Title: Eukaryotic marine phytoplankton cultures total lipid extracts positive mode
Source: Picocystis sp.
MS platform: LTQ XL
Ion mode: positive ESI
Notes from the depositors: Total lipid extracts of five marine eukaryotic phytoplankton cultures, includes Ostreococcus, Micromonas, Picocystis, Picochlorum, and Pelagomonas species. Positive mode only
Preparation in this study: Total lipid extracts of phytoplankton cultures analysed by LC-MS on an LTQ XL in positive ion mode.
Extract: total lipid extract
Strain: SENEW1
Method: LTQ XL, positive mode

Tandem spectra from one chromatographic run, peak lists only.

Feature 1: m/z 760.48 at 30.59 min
496.3471 = 100; 478.4597 = 60; 504.4192 = 45; 502.3574 = 32; 497.3460 = 15;
503.4658 = 13; 498.1998 = 8; 520.2021 = 8; 575.4476 = 6; 505.6036 = 6;
571.4996 = 5; 340.9645 = 5; 524.6163 = 4

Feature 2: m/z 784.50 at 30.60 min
724.3914 = 100; 600.4350 = 36; 725.4020 = 19; 601.3616 = 11; 504.2560 = 10;
599.4978 = 9; 502.2065 = 9; 528.4143 = 8; 496.3769 = 6; 527.4661 = 6;
497.4423 = 5; 578.4631 = 4; 520.4312 = 4

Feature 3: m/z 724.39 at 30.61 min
600.4816 = 100; 599.4206 = 44; 601.5540 = 15; 577.5003 = 4

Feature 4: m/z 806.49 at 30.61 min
747.3939 = 100; 746.3810 = 55; 745.3958 = 25; 623.4113 = 24; 622.4783 = 18;
621.3366 = 9; 748.5121 = 7; 544.3787 = 6; 624.4311 = 5; 788.5399 = 4;
789.4538 = 4

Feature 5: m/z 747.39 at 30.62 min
623.4741 = 100; 622.4185 = 96; 624.5366 = 14; 601.4236 = 4

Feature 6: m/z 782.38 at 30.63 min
723.3965 = 100; 721.2866 = 58; 722.4095 = 41; 599.4412 = 39; 598.3742 = 12;
597.4234 = 10; 496.3264 = 6; 478.4010 = 5

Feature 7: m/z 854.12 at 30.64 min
793.3072 = 100; 794.3597 = 48; 795.3922 = 33; 669.4464 = 32; 670.5349 = 18;
834.6505 = 16; 575.4589 = 14; 671.4405 = 13; 835.3414 = 12; 576.5370 = 6

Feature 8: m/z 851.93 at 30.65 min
791.3461 = 100; 667.3948 = 32; 793.3475 = 30; 792.3594 = 28; 782.5291 = 22;
669.6042 = 15; 668.4105 = 12; 526.2811 = 9; 783.5466 = 8; 804.4825 = 7;
833.3900 = 5

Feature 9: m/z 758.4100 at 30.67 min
496.2796 = 100; 502.4141 = 75; 478.3410 = 36; 697.2028 = 34; 575.4985 = 20;
500.4951 = 19; 520.4690 = 17; 501.4822 = 11; 313.3012 = 10; 740.0064 = 7;
503.2794 = 6; 573.6226 = 5

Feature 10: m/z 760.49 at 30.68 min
496.3582 = 100; 502.2866 = 78; 504.3586 = 49; 478.3245 = 38; 497.3845 = 21;
503.3198 = 20; 716.3990 = 17; 479.5056 = 15; 522.3491 = 14; 498.2827 = 10;
282.8914 = 9; 571.5432 = 9; 575.8598 = 9; 749.6356 = 6

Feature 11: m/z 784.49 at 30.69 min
724.3692 = 100; 723.3636 = 31; 725.4864 = 21; 600.5568 = 19; 599.6708 = 6;
500.4451 = 4

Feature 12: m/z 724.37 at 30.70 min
599.4350 = 100; 600.4804 = 83; 601.5401 = 16; 578.7551 = 10; 577.5552 = 10;
416.2438 = 5
